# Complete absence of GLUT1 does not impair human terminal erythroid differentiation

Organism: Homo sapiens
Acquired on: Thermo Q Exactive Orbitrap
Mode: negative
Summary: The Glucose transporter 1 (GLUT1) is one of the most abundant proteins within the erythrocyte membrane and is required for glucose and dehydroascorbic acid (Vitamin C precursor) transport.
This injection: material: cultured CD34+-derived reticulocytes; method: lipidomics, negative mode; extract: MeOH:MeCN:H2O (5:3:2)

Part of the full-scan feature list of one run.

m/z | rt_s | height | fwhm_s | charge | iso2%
464.3143 | 148 | 2.6e4 | 2 | - | -
1065.6530 | 149 | 1.3e5 | 3 | 1 | -
449.2545 | 149 | 8.0e4 | 2 | - | -
836.4813 | 149 | 7.9e4 | 2 | 1 | -
597.3434 | 149 | 7.0e4 | 3 | - | -
437.2675 | 149 | 6.5e4 | 3 | - | -
634.3729 | 149 | 4.1e4 | 8 | - | -
393.2284 | 149 | 3.8e4 | 2 | - | -
231.1751 | 149 | 3.7e4 | 4 | - | -
493.3520 | 149 | 3.0e4 | 5 | - | -
822.5509 | 149 | 2.7e4 | 3 | - | -
447.0642 | 149 | 1.3e5 | 2 | 1 | -
578.3468 | 149 | 1.2e5 | 3 | 1 | -
327.2540 | 149 | 1.0e5 | 3 | - | -
509.3275 | 149 | 9.5e4 | 3 | - | -
673.3957 | 149 | 7.7e4 | 3 | 1 | -
494.3250 | 149 | 7.6e4 | 4 | - | -
694.4302 | 149 | 7.5e4 | 3 | 1 | -
664.3836 | 149 | 6.9e4 | 6 | 1 | -
225.0071 | 149 | 6.0e4 | 3 | - | -
622.3726 | 149 | 3.3e4 | 5 | - | -
650.4047 | 149 | 2.6e4 | 6 | - | -
367.2855 | 149 | 2.1e4 | 6 | - | -
948.5872 | 149 | 1.3e4 | 2 | - | -
678.4353 | 150 | 1.5e5 | 3 | 1 | -
613.3946 | 150 | 4.4e4 | 5 | - | -
383.3168 | 150 | 3.9e4 | 3 | - | -
892.5188 | 150 | 2.2e4 | 6 | - | -
243.1238 | 150 | 1.5e4 | 6 | - | -
638.4043 | 150 | 1.5e5 | 2 | 1 | -
419.2568 | 150 | 7.6e4 | 2 | - | -
675.4115 | 150 | 5.6e4 | 3 | 1 | -
534.3204 | 150 | 3.8e4 | 2 | - | -
738.4048 | 150 | 2.4e4 | 2 | - | -
146.0236 | 150 | 1.9e4 | 7 | - | -
425.3275 | 150 | 1.9e4 | 5 | - | -
746.4245 | 150 | 1.9e4 | 7 | - | -
202.0288 | 150 | 1.7e4 | 8 | - | -
438.2994 | 150 | 1.4e5 | 2 | 1 | -
627.3903 | 150 | 9.6e4 | 2 | 1 | -
306.1348 | 150 | 7.6e4 | 3 | - | -
481.2995 | 150 | 7.0e4 | 3 | 1 | -
710.3758 | 150 | 4.7e4 | 2 | - | -
419.3168 | 150 | 2.6e4 | 2 | - | -
730.4295 | 150 | 1.9e4 | 2 | - | -
602.3474 | 150 | 1.8e4 | 3 | - | -
535.3048 | 150 | 1.6e4 | 3 | - | -
564.3673 | 151 | 7.3e4 | 4 | - | -
492.3454 | 151 | 6.8e4 | 3 | - | -
647.3800 | 151 | 4.8e4 | 2 | - | -
648.3870 | 151 | 4.1e4 | 3 | - | -
815.5111 | 151 | 3.7e4 | 2 | 1 | -
548.3366 | 151 | 2.7e4 | 2 | - | -
438.3701 | 151 | 2.6e4 | 2 | - | -
449.3274 | 151 | 2.5e4 | 2 | - | -
890.5054 | 151 | 2.4e4 | 6 | - | -
342.2732 | 151 | 2.2e4 | 2 | - | -
700.3832 | 151 | 2.0e4 | 2 | - | -
790.4510 | 151 | 2.0e4 | 2 | - | -
498.3914 | 151 | 1.9e4 | 2 | - | -
216.8534 | 151 | 1.4e4 | 2 | - | -
592.3623 | 151 | 9.6e4 | 3 | 1 | -
466.2940 | 151 | 6.3e4 | 2 | - | -
335.2206 | 151 | 5.6e4 | 3 | - | -
678.3994 | 151 | 5.2e4 | 6 | 1 | -
501.3660 | 151 | 4.4e4 | 2 | - | -
690.3987 | 151 | 4.2e4 | 3 | - | -
752.4364 | 151 | 3.7e4 | 2 | - | -
604.3625 | 151 | 3.3e4 | 5 | - | -
306.2007 | 151 | 3.3e4 | 25 | - | -
543.2973 | 151 | 2.7e4 | 2 | - | -
313.2750 | 151 | 1.6e4 | 2 | - | -
173.0447 | 151 | 1.4e4 | 3 | - | -
325.0786 | 152 | 1.1e5 | 2 | - | -
594.3781 | 152 | 8.6e4 | 4 | 1 | -
780.4677 | 152 | 3.2e4 | 2 | - | -
720.4463 | 152 | 2.9e4 | 4 | - | -
211.9461 | 152 | 2.3e4 | 10 | - | -
238.9126 | 152 | 1.5e4 | 3 | - | -
285.2072 | 152 | 1.4e4 | 5 | - | -
172.8292 | 152 | 1.4e4 | 4 | - | -
829.3842 | 152 | 1.2e5 | 3 | 1 | -
753.4352 | 152 | 7.4e4 | 3 | - | -
552.3673 | 152 | 5.6e4 | 4 | - | -
504.3097 | 152 | 5.0e4 | 5 | - | -
537.3590 | 152 | 4.7e4 | 2 | - | -
389.2700 | 152 | 3.0e4 | 4 | - | -
704.4149 | 152 | 2.9e4 | 4 | - | -
758.4265 | 152 | 2.7e4 | 5 | - | -
156.0656 | 152 | 1.5e4 | 3 | - | -
820.4993 | 152 | 1.4e4 | 2 | - | -
651.3897 | 152 | 4.0e4 | 3 | 1 | -
341.3061 | 152 | 2.7e4 | 10 | - | -
627.4115 | 152 | 2.5e4 | 3 | - | -
844.5350 | 152 | 1.8e4 | 3 | - | -
464.3152 | 153 | 1.5e5 | 3 | 1 | -
421.2960 | 153 | 1.3e5 | 3 | - | -
836.5662 | 153 | 8.7e4 | 3 | 1 | -
524.3512 | 153 | 7.7e4 | 3 | - | -
471.3326 | 153 | 5.1e4 | 5 | - | -
641.4063 | 153 | 4.3e4 | 5 | - | -
554.3828 | 153 | 3.5e4 | 4 | - | -
411.3480 | 153 | 3.1e4 | 5 | - | -
227.1077 | 153 | 1.7e4 | 5 | - | -
246.8948 | 153 | 1.7e4 | 5 | - | -
908.5868 | 154 | 9.5e4 | 7 | 1 | -
323.2204 | 154 | 8.9e4 | 3 | - | -
562.3519 | 154 | 7.1e4 | 4 | - | -
922.5672 | 154 | 3.0e4 | 7 | - | -
618.3781 | 154 | 2.4e4 | 4 | - | -
187.0604 | 154 | 2.0e4 | 3 | - | -
953.5625 | 154 | 1.9e4 | 4 | - | -
967.5406 | 154 | 1.4e4 | 4 | - | -
606.3780 | 154 | 1.3e5 | 3 | - | -
381.3373 | 154 | 9.1e4 | 6 | - | -
734.4604 | 154 | 5.7e4 | 5 | - | -
811.4758 | 154 | 5.7e4 | 3 | - | -
763.4203 | 154 | 4.8e4 | 3 | - | -
314.0779 | 154 | 1.5e4 | 5 | - | -
619.3857 | 155 | 1.5e5 | 2 | 1 | -
361.2361 | 155 | 1.0e5 | 2 | - | -
725.4267 | 155 | 8.4e4 | 4 | 1 | -
712.4423 | 155 | 7.5e4 | 2 | - | -
852.5603 | 155 | 5.0e4 | 4 | - | -
624.3897 | 155 | 4.8e4 | 4 | - | -
666.3976 | 155 | 4.8e4 | 4 | - | -
327.2905 | 155 | 3.0e4 | 5 | - | -
212.1287 | 155 | 2.8e4 | 68 | - | -
439.3428 | 155 | 2.1e4 | 8 | - | -
391.3157 | 155 | 2.0e4 | 6 | - | -
437.2673 | 156 | 9.7e4 | 3 | - | -
154.0863 | 156 | 9.0e4 | 129 | - | -
371.0657 | 156 | 7.9e4 | 4 | - | -
613.3344 | 156 | 7.1e4 | 3 | - | -
642.3591 | 156 | 6.3e4 | 2 | - | -
180.1021 | 156 | 3.7e4 | 46 | - | -
575.3400 | 156 | 3.2e4 | 3 | - | -
425.1847 | 156 | 2.5e4 | 5 | - | -
215.1284 | 156 | 2.3e4 | 13 | - | -
750.4057 | 156 | 1.0e5 | 4 | 1 | -
906.5709 | 156 | 8.4e4 | 10 | 1 | -
596.3554 | 156 | 8.1e4 | 3 | - | -
749.4062 | 156 | 7.9e4 | 2 | - | -
365.2185 | 156 | 6.7e4 | 22 | - | -
680.4158 | 156 | 6.2e4 | 3 | - | -
560.3306 | 156 | 6.0e4 | 3 | - | -
904.5547 | 156 | 5.1e4 | 8 | 1 | -
834.5499 | 156 | 5.1e4 | 4 | - | -
632.3943 | 156 | 4.6e4 | 7 | - | -
406.2728 | 156 | 4.1e4 | 13 | - | -
215.0093 | 156 | 3.9e4 | 62 | - | -
588.3676 | 156 | 3.7e4 | 4 | - | -
804.5037 | 156 | 3.5e4 | 10 | - | -
862.5459 | 156 | 3.5e4 | 9 | - | -
875.1453 | 156 | 3.3e4 | 9 | - | -
231.1347 | 156 | 3.0e4 | 7 | - | -
228.1237 | 156 | 2.9e4 | 25 | - | -
818.4816 | 156 | 2.9e4 | 5 | - | -
846.5160 | 156 | 2.9e4 | 6 | - | -
131.0701 | 156 | 2.8e4 | 134 | - | -
168.9884 | 156 | 2.8e4 | 27 | - | -
930.5720 | 156 | 2.2e4 | 8 | - | -
163.0602 | 156 | 2.1e4 | 5 | - | -
126.0547 | 156 | 2.0e4 | 9 | - | -
283.1914 | 156 | 2.0e4 | 9 | - | -
135.0550 | 156 | 1.9e4 | 6 | - | -
155.1065 | 156 | 1.8e4 | 5 | - | -
745.4537 | 157 | 1.4e5 | 3 | 1 | -
769.4143 | 157 | 1.1e5 | 3 | - | -
485.3474 | 157 | 1.0e5 | 4 | - | -
539.3377 | 157 | 8.7e4 | 8 | - | -
874.5083 | 157 | 7.5e4 | 6 | 1 | -
876.5234 | 157 | 5.0e4 | 8 | 1 | -
744.1409 | 157 | 3.4e4 | 8 | - | -
239.0771 | 157 | 2.7e4 | 19 | - | -
949.5291 | 157 | 2.4e4 | 6 | - | -
437.2081 | 157 | 2.2e4 | 22 | - | -
433.3172 | 158 | 1.5e5 | 2 | - | -
864.5606 | 158 | 1.3e5 | 7 | 1 | -
579.3494 | 158 | 1.1e5 | 3 | - | -
608.3940 | 158 | 1.0e5 | 4 | - | -
341.1973 | 158 | 6.2e4 | 3 | - | -
636.3876 | 158 | 4.7e4 | 3 | - | -
744.4446 | 158 | 3.9e4 | 4 | - | -
832.5365 | 158 | 3.7e4 | 5 | - | -
902.5394 | 158 | 2.7e4 | 8 | - | -
818.5532 | 158 | 2.7e4 | 5 | - | -
239.1286 | 158 | 2.0e4 | 15 | - | -
893.5960 | 159 | 1.1e5 | 6 | 1 | -
489.3434 | 159 | 1.0e5 | 2 | - | -
638.4040 | 159 | 8.7e4 | 2 | - | -
610.4089 | 159 | 7.0e4 | 2 | - | -
706.4293 | 159 | 2.8e4 | 8 | - | -
708.4453 | 159 | 1.1e5 | 4 | 1 | -
604.3620 | 159 | 5.8e4 | 4 | - | -
577.3748 | 159 | 4.4e4 | 2 | - | -
850.5804 | 160 | 1.6e5 | 5 | 1 | -
224.0272 | 160 | 1.5e5 | 5 | - | -
499.3640 | 160 | 1.4e5 | 3 | - | -
787.5161 | 160 | 1.3e5 | 4 | 1 | -
240.0584 | 160 | 6.2e4 | 5 | - | -
1027.1617 | 160 | 5.8e4 | 10 | - | -
188.1284 | 160 | 4.9e4 | 26 | - | -
384.3117 | 160 | 4.2e4 | 5 | - | -
171.0655 | 160 | 2.6e4 | 14 | - | -
150.0549 | 160 | 2.0e4 | 12 | - | -
858.5133 | 161 | 1.6e5 | 7 | 1 | -
880.5922 | 161 | 1.4e5 | 5 | - | -
293.1752 | 161 | 1.3e5 | 4 | - | -
606.3781 | 161 | 1.2e5 | 3 | - | -
225.0244 | 161 | 1.2e5 | 4 | - | -
419.2386 | 161 | 1.2e5 | 3 | - | -
933.5344 | 161 | 1.2e5 | 4 | - | -
580.3613 | 161 | 1.1e5 | 3 | - | -
891.5791 | 161 | 1.0e5 | 8 | - | -
194.9051 | 161 | 9.5e4 | 5 | - | -
412.3429 | 161 | 8.0e4 | 5 | - | -
184.0970 | 161 | 7.9e4 | 4 | - | -
219.1752 | 161 | 6.7e4 | 4 | - | -
168.1020 | 161 | 6.6e4 | 19 | - | -
155.0703 | 161 | 5.7e4 | 5 | - | -
148.0756 | 161 | 5.5e4 | 12 | - | -
141.0907 | 161 | 5.0e4 | 4 | - | -
192.1137 | 161 | 4.7e4 | 5 | - | -
138.0183 | 161 | 4.6e4 | 5 | - | -
195.8545 | 161 | 4.1e4 | 7 | - | -
160.9784 | 161 | 3.3e4 | 8 | - | -
219.8750 | 162 | 1.1e5 | 6 | - | -
247.8922 | 162 | 1.1e5 | 25 | - | -
140.0705 | 162 | 1.0e5 | 71 | - | -
200.8582 | 162 | 9.7e4 | 20 | - | -
269.1507 | 162 | 7.6e4 | 79 | - | -
243.9529 | 162 | 7.2e4 | 34 | - | -
286.1660 | 162 | 6.8e4 | 5 | - | -
873.5687 | 162 | 6.6e4 | 8 | - | -
367.3213 | 162 | 5.9e4 | 8 | - | -
802.4878 | 162 | 5.5e4 | 8 | - | -
375.1814 | 162 | 5.0e4 | 11 | - | -
141.0657 | 162 | 4.0e4 | 41 | - | -
197.1289 | 162 | 3.4e4 | 42 | - | -
158.0812 | 162 | 3.3e4 | 40 | - | -
201.8584 | 162 | 3.2e4 | 7 | - | -
562.3514 | 163 | 1.1e5 | 4 | - | -
620.3932 | 163 | 9.2e4 | 5 | 1 | -
856.4978 | 163 | 6.8e4 | 4 | - | -
889.5638 | 163 | 5.1e4 | 9 | - | -
187.1332 | 163 | 3.2e4 | 24 | - | -
935.5503 | 163 | 3.1e4 | 6 | - | -
594.1231 | 163 | 2.5e4 | 47 | - | -
750.4931 | 163 | 9.4e4 | 3 | - | -
761.5449 | 163 | 8.3e4 | 4 | - | -
622.4091 | 163 | 8.1e4 | 5 | - | -
415.3067 | 163 | 5.0e4 | 2 | - | -
948.5809 | 163 | 2.7e4 | 4 | - | -
495.3686 | 164 | 9.8e4 | 5 | - | -
929.5808 | 164 | 9.7e4 | 2 | 1 | 32
605.4064 | 164 | 8.4e4 | 2 | 1 | -
299.0262 | 164 | 7.2e4 | 6 | - | -
978.6281 | 164 | 3.9e4 | 6 | - | -
458.2085 | 164 | 3.7e4 | 2 | - | -
923.5067 | 164 | 3.0e4 | 4 | - | -
674.1835 | 164 | 2.7e4 | 8 | - | -
298.2470 | 164 | 1.8e4 | 4 | - | -
205.6360 | 164 | 1.4e5 | 2 | - | -
890.5767 | 164 | 1.3e5 | 8 | - | -
366.2262 | 164 | 8.3e4 | 2 | - | -
611.5442 | 164 | 7.6e4 | 2 | - | -
950.5977 | 164 | 7.5e4 | 7 | 1 | -
917.5405 | 164 | 6.0e4 | 2 | - | -
886.5451 | 164 | 5.3e4 | 10 | 1 | -
834.5513 | 164 | 5.2e4 | 7 | 1 | -
379.2257 | 164 | 4.1e4 | 2 | - | -
435.3477 | 164 | 3.8e4 | 2 | - | -
624.4248 | 164 | 3.7e4 | 2 | - | -
457.2100 | 164 | 2.9e4 | 3 | - | -
477.3581 | 165 | 1.3e5 | 4 | 1 | -
888.5606 | 165 | 7.2e4 | 17 | - | -
431.3162 | 165 | 5.0e4 | 3 | - | -
515.3738 | 165 | 4.6e4 | 2 | - | -
145.0494 | 165 | 3.6e4 | 3 | - | -
280.2362 | 165 | 2.3e4 | 4 | - | -
878.5728 | 165 | 2.2e4 | 4 | - | -
182.0087 | 165 | 2.1e4 | 7 | - | -
381.2604 | 165 | 2.0e4 | 5 | - | -
283.2277 | 165 | 1.9e4 | 2 | - | -
208.9495 | 165 | 1.9e4 | 3 | - | -
599.3595 | 165 | 7.5e4 | 2 | - | -
774.4439 | 165 | 6.5e4 | 2 | - | -
825.5159 | 165 | 6.4e4 | 2 | - | -
764.5086 | 165 | 5.4e4 | 2 | - | -
881.5955 | 165 | 4.8e4 | 3 | - | -
433.3322 | 165 | 4.7e4 | 2 | - | -
353.3060 | 165 | 4.5e4 | 13 | - | -
648.4258 | 165 | 3.0e4 | 2 | - | -
831.5590 | 165 | 3.0e4 | 5 | - | -
161.0445 | 165 | 2.3e4 | 9 | - | -
523.3429 | 166 | 1.2e5 | 2 | 1 | -
590.3829 | 166 | 1.2e5 | 2 | - | -
849.5160 | 166 | 7.9e4 | 3 | - | -
634.4094 | 166 | 6.8e4 | 3 | 1 | -
932.5869 | 166 | 6.5e4 | 10 | 1 | -
893.5416 | 166 | 3.7e4 | 4 | - | -
912.5125 | 166 | 3.3e4 | 2 | - | -
876.5605 | 166 | 2.2e4 | 2 | - | -
186.1128 | 166 | 2.0e4 | 10 | - | -
958.6027 | 166 | 1.9e4 | 5 | - | -
934.6028 | 166 | 1.0e5 | 10 | 1 | -
976.6114 | 166 | 4.6e4 | 3 | - | -
897.5804 | 166 | 4.2e4 | 2 | - | -
820.5685 | 166 | 3.8e4 | 3 | - | -
413.3062 | 166 | 3.4e4 | 2 | - | -
870.5508 | 166 | 3.2e4 | 11 | - | -
453.3953 | 166 | 3.1e4 | 4 | - | -
960.6185 | 166 | 3.0e4 | 8 | - | -
179.0817 | 166 | 2.6e4 | 10 | - | -
198.1129 | 166 | 2.4e4 | 8 | - | -
818.5555 | 167 | 9.7e4 | 6 | 1 | -
399.0972 | 167 | 9.4e4 | 3 | - | -
243.1237 | 167 | 6.4e4 | 3 | - | -
490.2524 | 167 | 3.6e4 | 9 | - | -
403.3068 | 167 | 2.5e4 | 2 | - | -
247.1702 | 167 | 1.5e4 | 3 | - | -
355.3218 | 167 | 3.5e4 | 4 | - | -
627.4647 | 167 | 2.5e4 | 2 | - | -
131.0701 | 167 | 2.2e4 | 9 | - | -
197.1177 | 167 | 2.0e4 | 9 | - | -
288.1818 | 167 | 1.6e4 | 4 | - | -
423.3845 | 167 | 9.7e4 | 4 | 1 | -
568.4008 | 167 | 5.4e4 | 2 | - | -
558.3650 | 167 | 3.6e4 | 2 | - | -
383.3531 | 167 | 3.3e4 | 3 | - | -
495.3154 | 167 | 3.2e4 | 2 | - | -
636.4251 | 167 | 3.0e4 | 4 | - | -
962.6339 | 167 | 2.5e4 | 10 | - | -
165.1023 | 167 | 2.2e4 | 13 | - | -
904.5927 | 167 | 1.9e4 | 5 | - | -
210.1131 | 167 | 1.4e4 | 4 | - | -
610.4093 | 168 | 1.4e5 | 2 | 1 | -
461.1163 | 168 | 1.3e5 | 2 | 1 | 21
351.2517 | 168 | 7.9e4 | 3 | - | -
860.5662 | 168 | 6.1e4 | 13 | 1 | -
704.4516 | 168 | 5.9e4 | 2 | - | -
678.4358 | 168 | 2.9e4 | 2 | - | -
239.2016 | 168 | 2.6e4 | 11 | - | -
828.5032 | 168 | 2.3e4 | 6 | - | -
774.4933 | 168 | 2.2e4 | 4 | - | -
154.0499 | 168 | 2.0e4 | 6 | - | -
830.5188 | 168 | 4.2e4 | 17 | 1 | -
851.5369 | 168 | 4.0e4 | 5 | - | -
973.5216 | 168 | 3.3e4 | 3 | - | -
997.5222 | 168 | 2.6e4 | 2 | - | -
474.2573 | 168 | 2.2e4 | 5 | - | -
618.4145 | 168 | 2.1e4 | 2 | - | -
174.1127 | 168 | 2.0e4 | 7 | - | -
1028.1599 | 168 | 1.6e4 | 3 | - | -
922.6389 | 168 | 1.6e4 | 3 | - | -
182.9205 | 168 | 1.6e4 | 6 | - | -
666.4359 | 169 | 8.1e4 | 4 | 1 | -
475.3432 | 169 | 6.1e4 | 2 | - | -
774.5295 | 169 | 3.6e4 | 5 | - | -
486.2572 | 169 | 2.6e4 | 3 | - | -
926.5249 | 169 | 2.6e4 | 4 | - | -
298.2832 | 169 | 2.2e4 | 4 | - | -
225.1491 | 169 | 2.0e4 | 2 | - | -
872.5187 | 169 | 3.1e4 | 2 | - | -
341.3062 | 169 | 2.6e4 | 3 | - | -
159.0652 | 169 | 2.6e4 | 8 | - | -
299.0439 | 169 | 2.4e4 | 5 | - | -
542.3697 | 169 | 2.2e4 | 2 | - | -
840.5033 | 169 | 2.1e4 | 4 | - | -
559.3464 | 170 | 1.1e5 | 3 | 1 | -
809.5216 | 170 | 7.3e4 | 2 | - | -
314.0778 | 170 | 4.5e4 | 4 | - | -
315.0750 | 170 | 3.5e4 | 6 | - | -
844.5336 | 170 | 3.5e4 | 10 | - | -
873.5149 | 170 | 1.3e5 | 3 | 1 | -
461.3487 | 170 | 1.1e5 | 2 | 1 | -
515.3743 | 170 | 8.5e4 | 2 | 1 | -
441.2500 | 170 | 7.2e4 | 2 | - | -
832.5340 | 170 | 5.4e4 | 11 | - | -
672.1497 | 170 | 4.3e4 | 2 | - | -
949.5224 | 170 | 3.6e4 | 6 | 1 | -
298.0463 | 170 | 3.0e4 | 3 | - | -
800.5087 | 170 | 2.3e4 | 5 | - | -
507.3514 | 171 | 9.6e4 | 2 | - | -
1026.5807 | 171 | 6.4e4 | 4 | 1 | -
925.5207 | 171 | 5.2e4 | 4 | - | -
963.5851 | 171 | 4.7e4 | 3 | 1 | -
775.5629 | 171 | 4.4e4 | 3 | - | -
746.4982 | 171 | 3.8e4 | 4 | - | -
697.4894 | 171 | 3.1e4 | 2 | - | -
166.0395 | 171 | 2.2e4 | 5 | - | -
499.2661 | 171 | 2.0e4 | 2 | - | -
653.4057 | 171 | 2.0e4 | 2 | - | -
716.4876 | 171 | 2.0e4 | 4 | - | -
508.3560 | 171 | 1.1e5 | 2 | 1 | -
445.3326 | 171 | 7.5e4 | 2 | - | -
462.2573 | 171 | 3.9e4 | 4 | - | -
527.3953 | 171 | 3.7e4 | 4 | - | -
804.5407 | 171 | 3.5e4 | 4 | - | -
